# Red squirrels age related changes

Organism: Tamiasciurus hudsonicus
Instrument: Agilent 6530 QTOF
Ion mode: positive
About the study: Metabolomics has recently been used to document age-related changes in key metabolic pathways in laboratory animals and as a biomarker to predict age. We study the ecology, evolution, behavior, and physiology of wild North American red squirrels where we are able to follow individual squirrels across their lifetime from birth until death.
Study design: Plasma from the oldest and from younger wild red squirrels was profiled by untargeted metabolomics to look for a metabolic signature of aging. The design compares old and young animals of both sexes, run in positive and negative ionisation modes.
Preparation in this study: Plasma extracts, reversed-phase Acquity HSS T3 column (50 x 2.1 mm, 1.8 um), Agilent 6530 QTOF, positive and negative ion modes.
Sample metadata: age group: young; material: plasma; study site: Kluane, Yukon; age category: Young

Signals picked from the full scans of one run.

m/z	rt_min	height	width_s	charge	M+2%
125.986	24.28	5.3e4	9	-	-
143.959	24.28	4.0e4	10	-	-
184.986	24.28	3.2e4	10	-	-
168.983	24.28	3.0e4	9	1	4
186.981	24.29	1.3e4	10	1	18
732.555	24.29	1.3e4	5	1	12
727.572	24.31	2.1e4	4	1	-
705.591	24.32	6.7e4	4	1	11
813.541	24.33	1.1e4	5	2	-
806.570	24.34	4.3e5	4	1	-
422.762	24.34	3.1e4	4	2	-
828.552	24.35	1.5e5	4	1	25
832.585	24.36	6.4e4	4	1	17
717.591	24.36	3.6e4	4	1	11
854.567	24.36	2.3e4	4	1	30
739.573	24.36	9.1e3	3	-	-
808.582	24.37	1.0e5	6	1	-
770.569	24.37	1.0e4	9	-	-
410.762	24.38	4.6e4	4	2	-
478.330	24.38	1.4e4	8	-	-
804.553	24.39	2.4e5	4	1	-
801.541	24.39	2.1e4	4	2	-
782.571	24.41	1.3e6	4	1	14
758.570	24.47	1.4e6	6	1	13
777.540	24.49	1.8e4	4	2	-
786.532	24.49	9.4e3	5	2	-
780.552	24.50	2.3e5	5	1	-
770.569	24.51	4.0e4	4	1	14
398.761	24.51	3.8e4	4	2	-
793.581	24.52	1.3e4	3	-	-
802.548	24.52	1.2e4	4	2	-
808.586	24.54	6.1e5	5	1	15
830.568	24.54	1.6e5	4	1	18
423.769	24.54	3.0e4	4	2	-
828.056	24.54	9.7e3	3	2	-
746.569	24.56	1.1e4	5	1	17
766.542	24.56	9.7e3	5	1	-
815.557	24.57	1.0e4	4	2	-
784.586	24.60	1.1e6	5	1	14
742.548	24.61	2.6e4	3	1	14
803.556	24.61	2.0e4	5	2	-
806.568	24.62	2.4e5	11	1	-
504.345	24.62	1.5e4	8	1	-
812.548	24.62	1.2e4	6	2	-
411.770	24.62	4.7e4	7	2	-
820.581	24.64	1.8e4	9	1	-
184.985	24.65	2.3e4	6	1	40
168.983	24.65	2.0e4	6	1	-
145.955	24.65	1.1e4	6	1	-
385.280	24.65	1.1e4	3	2	-
731.607	24.66	1.4e5	5	1	11
753.588	24.66	3.4e4	4	1	14
143.959	24.66	3.0e4	6	-	-
99.970	24.66	9.8e3	6	-	-
808.586	24.69	4.2e5	4	1	-
830.567	24.69	8.3e4	4	1	-
788.563	24.69	1.8e4	4	1	56
766.573	24.70	7.3e4	4	1	-
369.352	24.71	9.4e4	5	1	4
856.582	24.71	5.3e4	4	1	23
834.602	24.72	3.1e5	4	1	15
768.588	24.72	5.1e4	4	1	14
796.586	24.72	3.9e5	4	1	14
818.568	24.72	7.0e4	5	1	-
724.527	24.72	8.9e3	4	1	22
792.587	24.73	1.8e4	4	1	-
734.570	24.74	1.1e5	4	1	11
756.552	24.74	2.3e4	4	1	-
742.569	24.75	1.1e4	5	1	-
810.601	24.76	2.6e5	5	1	14
832.582	24.77	7.0e4	4	1	-
424.777	24.77	1.3e4	4	2	-
794.568	24.77	7.5e4	4	1	-
405.770	24.77	1.4e4	4	2	-
772.586	24.78	2.6e5	5	1	13
807.052	24.80	1.1e4	3	1	-
784.586	24.82	9.8e5	5	1	14
806.568	24.82	2.2e5	6	1	-
411.769	24.82	3.7e4	6	2	-
803.555	24.82	1.6e4	5	2	-
420.756	24.82	1.3e4	5	2	-
768.590	24.84	4.4e4	5	1	14
742.541	24.84	1.5e4	4	1	-
790.571	24.85	1.3e4	5	-	-
757.621	24.86	1.8e4	4	-	-
791.564	24.86	1.3e4	5	-	-
758.610	24.86	1.2e4	3	-	-
792.056	24.87	9.5e3	4	1	19
818.601	24.87	9.1e3	5	1	-
744.590	24.89	2.9e4	6	1	14
760.586	24.90	9.6e5	6	1	13
782.568	24.91	2.5e5	6	1	-
779.558	24.91	2.0e4	3	2	-
478.329	24.91	1.9e4	6	1	-
788.547	24.91	9.7e3	4	2	-
339.183	24.92	9.3e3	6	1	42
399.770	24.92	4.8e4	6	2	-
780.581	24.93	2.1e4	3	1	-
783.064	24.93	1.1e4	3	-	-
168.982	24.94	2.2e4	13	-	-
140.995	24.95	1.0e4	13	-	-
143.959	24.97	3.3e4	13	-	-
99.969	24.97	1.1e4	9	-	-
416.780	24.97	8.8e3	4	2	-
794.606	24.98	1.2e5	5	1	15
816.586	24.98	4.1e4	5	1	20
834.602	24.99	3.9e5	5	1	18
856.584	24.99	1.5e5	5	1	17
436.777	24.99	2.9e4	5	2	-
184.985	24.99	2.6e4	13	-	-
186.981	24.99	1.0e4	13	-	-
84.960	25.00	2.0e4	13	-	-
141.959	25.00	1.0e4	19	-	-
125.986	25.01	4.8e4	13	-	-
145.954	25.01	1.3e4	13	1	-
792.570	25.02	2.3e4	4	1	-
808.582	25.02	5.7e4	3	1	-
770.605	25.02	3.1e4	4	1	18
745.619	25.02	2.1e4	4	1	13
412.777	25.02	1.2e4	3	2	-
820.583	25.02	9.6e3	9	1	-
798.599	25.03	1.7e4	11	1	22
832.584	25.04	1.8e5	5	1	-
424.777	25.04	3.1e4	3	2	-
829.572	25.05	1.2e4	5	2	-
810.603	25.07	1.3e6	5	1	15
768.556	25.11	1.3e4	5	1	-
786.602	25.17	1.4e6	7	1	14
744.555	25.19	3.9e4	5	1	12
805.573	25.20	1.6e4	7	2	-
808.585	25.21	2.2e5	9	1	-
798.600	25.21	1.4e4	6	1	-
726.545	25.21	1.0e4	4	1	-
412.778	25.22	4.1e4	8	2	-
506.362	25.22	1.4e4	7	1	8
832.585	25.22	3.7e4	7	1	-
836.618	25.24	8.0e4	5	1	25
858.599	25.24	2.7e4	5	1	28
774.602	25.28	5.3e4	6	1	14
796.590	25.29	2.5e4	6	1	-
770.605	25.34	3.2e4	6	1	16
792.588	25.35	1.9e4	5	1	-
818.603	25.36	1.8e4	7	1	50
728.560	25.37	2.1e4	5	1	13
750.541	25.37	9.7e3	5	1	-
824.616	25.37	5.5e4	5	1	16
846.599	25.37	3.1e4	5	1	-
776.562	25.37	2.9e4	4	1	16
798.555	25.37	1.3e4	4	1	-
746.607	25.40	3.7e4	5	1	13
768.588	25.40	1.7e4	5	1	-
759.638	25.42	9.1e4	5	1	13
781.619	25.42	2.5e4	5	1	19
399.296	25.42	8.9e3	5	2	-
437.784	25.44	1.2e4	6	2	-
836.616	25.45	1.8e5	6	1	16
858.598	25.45	5.8e4	5	1	-
794.602	25.47	3.7e4	6	1	-
816.590	25.47	1.5e4	5	1	-
506.361	25.47	9.8e3	10	-	-
812.618	25.49	4.7e5	8	1	14
834.599	25.49	1.5e5	10	1	-
425.785	25.49	3.0e4	10	2	-
752.560	25.51	5.2e4	5	1	14
774.543	25.51	1.7e4	6	1	23
824.617	25.52	9.4e4	6	1	16
846.598	25.53	3.8e4	6	1	-
685.436	25.53	9.4e3	5	1	15
762.602	25.54	6.2e4	6	1	13
784.584	25.55	2.9e4	6	1	-
778.575	25.57	1.6e4	5	1	27
800.617	25.59	1.4e5	6	1	15
728.560	25.59	3.2e4	5	1	14
750.541	25.59	1.5e4	5	1	-
419.785	25.59	1.4e4	6	2	-
822.601	25.60	8.1e4	6	1	-
639.496	25.66	1.6e4	5	1	12
796.621	25.67	1.0e5	5	1	14
818.603	25.67	6.7e4	5	1	19
417.787	25.67	1.0e4	5	2	-
776.556	25.69	1.5e4	5	1	-
754.574	25.70	3.6e4	5	1	14
785.650	25.70	1.2e4	5	-	-
810.599	25.72	2.2e5	9	1	-
811.094	25.72	1.6e4	8	-	-
788.618	25.73	6.0e5	7	1	13
413.785	25.73	4.1e4	8	2	-
506.361	25.73	1.6e4	7	1	7
807.593	25.73	1.4e4	5	2	-
772.622	25.75	6.3e4	6	1	15
838.632	25.75	3.2e4	6	1	17
794.603	25.75	2.3e4	9	1	-
746.570	25.76	1.5e4	6	1	13
730.575	25.77	3.3e4	6	1	12
752.557	25.77	1.4e4	5	1	-
860.613	25.77	1.2e4	9	1	-
619.294	25.79	1.1e4	14	1	14
833.647	25.82	2.3e4	6	1	23
773.651	25.92	1.8e4	7	1	15
795.633	25.93	1.4e4	6	1	-
615.497	25.94	2.0e4	5	1	11
816.639	25.99	1.4e4	14	-	-
848.617	26.00	9.1e3	15	1	-
838.632	26.02	8.3e4	7	1	15
860.615	26.02	6.4e4	6	1	17
438.793	26.02	1.0e4	7	2	-
426.793	26.10	1.5e4	13	2	-
814.633	26.11	9.5e4	13	1	-
836.615	26.11	8.6e4	14	1	-
616.565	26.19	1.7e4	6	1	11
641.513	26.21	1.3e5	5	1	10
636.557	26.21	9.7e3	5	1	13
569.370	26.22	9.0e3	5	1	16
802.632	26.28	1.1e4	8	1	-
853.717	26.32	9.9e3	45	-	-
851.712	26.36	4.4e4	21	1	-
637.486	26.36	1.2e4	6	1	14
901.726	26.37	2.1e4	22	1	-
796.620	26.48	9.1e3	7	1	-
787.670	26.49	7.0e4	7	1	14
809.652	26.49	6.3e4	6	1	15
413.311	26.49	1.4e4	8	2	-
812.617	26.60	1.7e4	7	-	-
790.634	26.61	1.6e4	8	1	17
813.683	26.63	4.9e4	7	1	15
835.667	26.63	3.9e4	6	1	18
426.319	26.63	1.0e4	8	2	-
662.605	26.73	9.3e3	6	1	13
617.513	26.78	3.6e4	6	1	11
816.650	26.87	9.2e3	13	1	24
643.528	27.09	7.0e4	6	1	12
667.530	27.12	2.7e4	7	1	12
801.686	27.18	3.6e4	9	1	16
823.668	27.18	2.4e4	7	1	16
420.319	27.18	8.8e3	9	2	-
866.666	27.33	1.3e4	9	1	20
842.664	27.44	1.1e4	10	1	23
644.596	27.58	4.0e4	7	1	11
670.603	27.81	1.2e4	5	1	13
875.712	27.86	1.4e4	88	-	-
815.701	27.98	3.8e4	10	1	16
837.684	27.98	2.5e4	7	1	18
427.328	27.98	1.1e4	10	2	-
646.612	28.23	9.2e3	8	1	14
633.508	28.29	1.3e4	8	1	-
645.544	28.44	1.2e4	8	1	14
658.612	28.49	3.6e4	8	1	11
670.564	28.64	1.2e4	77	-	-
885.675	28.66	1.0e4	55	-	-
669.559	28.79	2.3e4	78	-	-
672.627	29.59	3.5e4	10	1	-
